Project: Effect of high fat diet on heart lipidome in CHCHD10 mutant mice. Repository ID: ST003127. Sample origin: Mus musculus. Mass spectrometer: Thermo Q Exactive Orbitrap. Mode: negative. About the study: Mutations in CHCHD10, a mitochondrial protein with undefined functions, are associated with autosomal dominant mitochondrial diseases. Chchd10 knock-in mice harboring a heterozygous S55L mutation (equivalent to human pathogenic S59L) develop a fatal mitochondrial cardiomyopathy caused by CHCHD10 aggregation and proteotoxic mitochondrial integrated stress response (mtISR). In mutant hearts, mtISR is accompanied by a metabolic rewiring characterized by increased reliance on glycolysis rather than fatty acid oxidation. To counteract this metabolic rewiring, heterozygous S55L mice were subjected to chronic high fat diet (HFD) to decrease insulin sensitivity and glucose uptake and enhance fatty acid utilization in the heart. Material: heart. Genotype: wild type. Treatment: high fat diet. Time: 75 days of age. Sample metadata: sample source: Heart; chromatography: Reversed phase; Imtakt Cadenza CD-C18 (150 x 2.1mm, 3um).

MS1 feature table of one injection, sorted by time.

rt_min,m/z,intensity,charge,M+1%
21.39,312.172,1.4e5,-,-
21.39,942.584,1.0e5,1,56
21.39,682.530,9.3e4,1,68
21.39,962.689,9.2e4,1,50
21.39,271.055,7.6e4,-,-
21.39,600.897,7.3e4,-,-
21.41,633.886,1.4e5,-,-
21.41,713.606,1.3e5,1,40
21.41,780.374,1.0e5,1,46
21.43,410.162,6.2e4,-,-
21.45,687.590,1.0e5,1,48
21.45,1057.749,7.5e4,1,87
21.49,1139.753,1.8e5,1,64
21.49,893.602,7.1e4,1,42
21.51,1173.773,1.5e5,1,61
21.51,876.613,1.3e5,1,37
21.53,737.490,2.0e5,1,48
21.53,1165.767,1.9e5,1,75
21.53,1223.122,1.1e5,1,71
21.53,887.755,9.3e4,-,-
21.53,805.478,7.2e4,-,-
21.53,733.495,6.7e4,-,-
21.55,1018.742,4.0e5,1,70
21.55,752.551,3.8e5,1,58
21.55,1192.786,2.9e5,1,50
21.55,717.433,2.3e5,1,57
21.55,779.651,2.2e5,1,47
21.55,790.633,2.1e5,1,42
21.55,904.745,1.6e5,1,59
21.55,644.597,1.5e5,1,34
21.55,918.760,1.5e5,1,57
21.55,753.409,1.4e5,1,41
21.55,670.600,1.3e5,-,-
21.55,1031.733,1.2e5,1,53
21.55,932.775,1.2e5,1,72
21.55,836.617,1.1e5,1,52
21.55,727.462,9.2e4,1,51
21.55,1222.118,8.1e4,-,-
21.55,786.603,7.8e4,-,-
21.55,1086.727,7.7e4,1,56
21.55,1350.167,7.5e4,1,91
21.55,769.464,7.3e4,-,-
21.55,757.623,6.6e4,-,-
21.56,888.671,4.1e5,1,61
21.56,1000.737,1.5e5,1,57
21.56,886.751,1.0e5,-,-
21.56,1243.813,6.7e4,-,-
21.56,639.532,6.3e4,-,-
21.58,1033.748,3.5e5,1,66
21.58,1026.753,1.8e5,1,58
21.58,841.570,1.6e5,1,39
21.60,824.580,2.4e5,1,46
21.60,1217.798,2.1e5,1,72
21.60,815.553,1.5e5,1,41
21.60,830.593,1.0e5,-,-
21.60,671.603,6.2e4,-,-
21.62,618.581,3.4e5,1,39
21.62,885.707,3.0e5,1,47
21.62,798.564,1.8e5,1,56
21.62,848.695,1.7e5,-,-
21.62,938.686,1.6e5,1,57
21.62,778.613,1.4e5,1,57
21.62,759.599,1.2e5,-,-
21.62,763.507,1.0e5,1,40
21.62,805.670,9.4e4,-,-
21.62,864.666,8.9e4,1,54
21.62,743.448,8.7e4,1,74
21.62,819.587,7.3e4,-,-
21.64,891.685,1.3e5,1,41
21.64,818.627,1.1e5,1,52
21.66,874.700,3.6e5,1,59
21.66,872.640,3.1e5,1,52
21.68,1007.733,7.8e5,1,67
21.68,842.674,5.3e5,1,49
21.68,995.667,5.0e5,1,55
21.68,943.652,1.5e5,-,-
21.68,1046.633,8.4e4,-,-
21.68,935.645,7.6e4,1,86
21.68,910.661,7.6e4,-,-
21.68,1075.720,6.0e4,-,-
21.70,749.589,7.3e5,1,56
21.70,944.669,6.6e5,1,51
21.70,799.665,4.0e5,1,61
21.70,1063.656,1.5e5,1,45
21.70,911.661,1.4e5,1,53
21.70,985.637,1.2e5,1,52
21.70,989.650,1.1e5,1,64
21.70,1011.640,8.0e4,-,-
21.70,686.578,7.2e4,-,-
21.70,1076.772,6.7e4,1,89
21.70,214.926,6.5e4,-,-
21.72,1004.618,7.8e4,-,-
21.74,758.607,7.9e5,1,46
21.74,782.608,5.0e5,1,43
21.74,917.651,2.8e5,1,54
21.74,961.660,2.7e5,1,49
21.74,1012.657,2.4e5,1,52
21.74,934.640,1.8e5,-,-
21.74,1000.773,1.1e5,1,70
21.74,1080.643,9.4e4,1,58
